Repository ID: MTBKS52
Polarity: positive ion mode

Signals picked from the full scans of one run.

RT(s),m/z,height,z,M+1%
778,545.376,2.7e1,-,-
779,408.364,4.0e1,-,-
779,812.448,2.6e1,-,-
779,339.275,1.8e1,-,-
779,497.308,1.4e1,-,-
780,659.354,7.4e1,-,-
780,429.320,4.3e1,-,-
780,896.487,3.8e1,-,-
780,385.300,3.7e1,-,-
780,364.337,2.7e1,-,-
780,303.684,2.1e1,-,-
780,100.013,1.2e1,-,-
781,874.513,4.4e1,-,-
781,693.467,3.1e1,1,45
781,113.015,2.9e1,-,-
781,350.320,2.0e1,-,-
781,588.352,3.9e1,-,-
781,141.959,3.4e1,-,-
781,271.079,2.3e1,-,-
781,511.358,1.6e1,-,-
782,335.257,3.1e1,-,-
782,110.016,2.9e1,-,-
782,140.997,2.8e1,-,-
782,143.958,3.5e1,-,-
782,110.018,3.2e1,-,-
782,145.953,2.3e1,-,-
783,659.363,4.2e1,1,54
783,452.388,1.9e1,-,-
783,510.348,3.7e1,-,-
783,341.264,2.1e1,-,-
784,143.962,4.1e1,-,-
784,364.328,2.9e1,-,-
784,550.414,3.3e1,-,-
784,154.968,1.5e1,-,-
785,890.533,7.1e1,1,47
785,693.443,3.5e1,-,-
785,115.965,2.9e1,-,-
785,464.220,2.6e1,-,-
785,223.989,1.6e1,-,-
785,813.452,1.6e1,-,-
785,895.497,7.5e1,1,47
785,466.213,5.2e1,-,-
785,570.452,2.1e1,-,-
785,875.505,2.0e1,-,-
785,245.877,1.3e1,-,-
785,901.979,1.2e1,-,-
786,158.965,2.8e1,-,-
786,115.968,2.8e1,-,-
786,140.993,2.9e1,-,-
786,812.441,2.8e1,-,-
786,694.450,1.5e1,-,-
786,467.223,1.4e1,-,-
786,464.726,1.3e1,-,-
787,335.149,1.6e1,-,-
787,182.969,3.4e1,-,-
788,145.954,2.3e1,-,-
788,590.424,2.0e1,-,-
788,243.885,2.3e1,-,-
789,112.519,3.0e1,-,-
789,142.991,2.1e1,-,-
789,158.004,1.2e1,-,-
789,139.988,7.0e1,-,-
789,279.197,2.5e1,-,-
789,354.268,2.0e1,-,-
789,550.403,1.8e1,-,-
789,926.419,1.6e1,-,-
790,891.556,2.0e1,-,-
790,546.399,1.5e1,-,-
790,575.397,1.3e1,-,-
791,100.013,1.6e1,-,-
792,263.240,4.8e1,-,-
793,243.882,2.6e1,-,-
793,418.241,3.3e1,-,-
794,145.948,1.6e1,-,-
794,154.963,1.4e1,-,-
794,284.910,1.2e1,-,-
794,457.232,5.4e1,-,-
794,575.409,1.7e1,-,-
795,113.017,2.7e1,-,-
795,165.987,1.6e1,-,-
795,869.476,4.3e1,-,-
795,143.960,4.2e1,-,-
795,115.964,2.6e1,-,-
796,491.168,7.2e1,-,-
796,140.995,3.2e1,-,-
796,158.962,2.8e1,-,-
796,493.149,2.7e1,-,-
796,442.337,1.8e1,-,-
796,925.420,1.5e1,-,-
797,531.384,2.6e1,-,-
797,489.172,1.8e1,-,-
797,158.959,2.0e1,-,-
797,101.505,1.3e1,-,-
798,436.252,2.1e1,-,-
798,338.274,6.9e1,-,-
798,115.968,2.6e1,-,-
798,117.961,1.7e1,-,-
799,182.968,2.8e1,-,-
799,245.879,1.5e1,-,-
799,243.885,3.5e1,-,-
